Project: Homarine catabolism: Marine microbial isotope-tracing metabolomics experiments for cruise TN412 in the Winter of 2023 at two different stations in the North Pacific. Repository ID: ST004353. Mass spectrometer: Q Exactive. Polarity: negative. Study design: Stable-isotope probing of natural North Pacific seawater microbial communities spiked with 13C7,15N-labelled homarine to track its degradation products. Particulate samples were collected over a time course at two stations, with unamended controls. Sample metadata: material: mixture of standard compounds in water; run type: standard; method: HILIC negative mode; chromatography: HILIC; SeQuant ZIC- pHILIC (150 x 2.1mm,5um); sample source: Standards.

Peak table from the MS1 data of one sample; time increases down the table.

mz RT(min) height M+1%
99.008 0.08 1.3e5 -
101.980 0.09 1.3e5 -
63.991 0.09 1.1e5 -
118.029 0.09 6.6e4 -
180.989 0.09 5.6e4 -
246.898 0.13 1.7e5 -
230.936 0.13 1.5e5 -
202.952 0.13 1.2e5 -
163.963 0.13 9.6e4 -
352.862 0.13 8.9e4 -
180.926 0.13 7.7e4 -
286.891 0.13 7.0e4 -
331.000 0.13 6.9e4 -
718.762 0.14 2.0e5 -
314.900 0.14 1.9e5 -
484.851 0.14 1.6e5 -
401.370 0.14 1.2e5 -
118.917 0.14 8.7e4 -
295.405 0.14 5.6e4 -
61.027 0.16 8.2e4 -
559.815 0.17 2.0e5 -
280.983 0.17 4.4e4 -
665.780 0.19 1.8e5 -
114.935 0.19 1.2e5 -
348.388 0.19 1.1e5 -
61.036 0.19 1.0e5 -
771.743 0.19 9.5e4 -
272.019 0.19 9.0e4 -
685.776 0.20 1.2e5 -
377.983 0.20 7.9e4 -
116.933 0.20 7.6e4 -
312.012 0.22 1.0e5 -
453.851 0.22 8.8e4 -
238.128 0.24 5.2e4 -
632.793 0.25 1.2e5 -
652.790 0.25 5.3e4 -
68.013 0.25 4.4e4 -
227.077 0.25 3.5e4 -
579.811 0.27 1.9e5 -
613.800 0.27 4.7e4 -
473.283 0.33 7.0e4 -
738.758 0.36 1.1e5 -
212.133 0.36 7.0e4 -
123.862 0.36 3.6e4 -
311.169 0.37 4.2e4 -
215.083 0.37 3.4e4 -
123.901 0.39 6.3e4 -
61.017 0.40 2.0e5 -
283.629 0.42 4.4e4 -
157.086 0.44 3.8e4 -
212.130 0.45 6.1e4 -
206.163 0.45 4.8e4 -
227.202 0.45 4.6e4 -
93.017 0.45 4.0e4 -
61.004 0.48 8.5e4 -
82.960 0.51 5.5e4 -
844.721 0.53 4.6e4 -
109.040 0.53 4.5e4 -
76.969 0.56 1.4e5 -
114.935 0.57 9.5e4 -
61.115 0.59 2.0e5 -
61.027 0.59 7.4e4 -
250.037 0.60 5.4e4 -
123.901 0.60 4.7e4 -
171.102 0.60 4.3e4 -
331.000 0.60 3.9e4 -
95.975 0.60 3.7e4 -
145.123 0.60 3.4e4 -
526.829 0.62 4.6e4 -
133.032 0.62 4.1e4 -
296.908 0.64 3.4e4 -
151.039 0.70 3.6e4 -
106.040 0.74 1.5e5 -
401.370 0.74 5.4e4 -
100.039 0.74 4.5e4 -
368.384 0.76 5.5e4 -
325.185 0.76 3.8e4 -
283.629 0.80 4.2e4 -
95.975 0.80 3.3e4 -
339.904 0.82 8.5e4 -
148.112 0.83 6.8e4 -
228.070 0.85 4.2e4 -
145.123 0.85 2.5e4 -
151.039 0.86 4.7e4 -
227.202 0.86 4.6e4 -
146.965 0.88 1.7e5 -
61.004 0.88 5.8e4 -
141.000 0.90 1.3e5 -
123.858 0.90 2.7e4 -
212.132 0.91 7.9e4 -
145.970 0.91 4.2e4 -
206.163 0.93 4.2e4 -
103.998 0.93 3.2e4 -
114.935 0.96 8.7e4 -
311.169 1.00 6.7e4 -
96.976 1.00 4.8e4 -
135.035 1.00 3.8e4 -
281.249 1.02 3.8e4 -
61.004 1.03 5.6e4 -
293.176 1.05 7.5e4 -
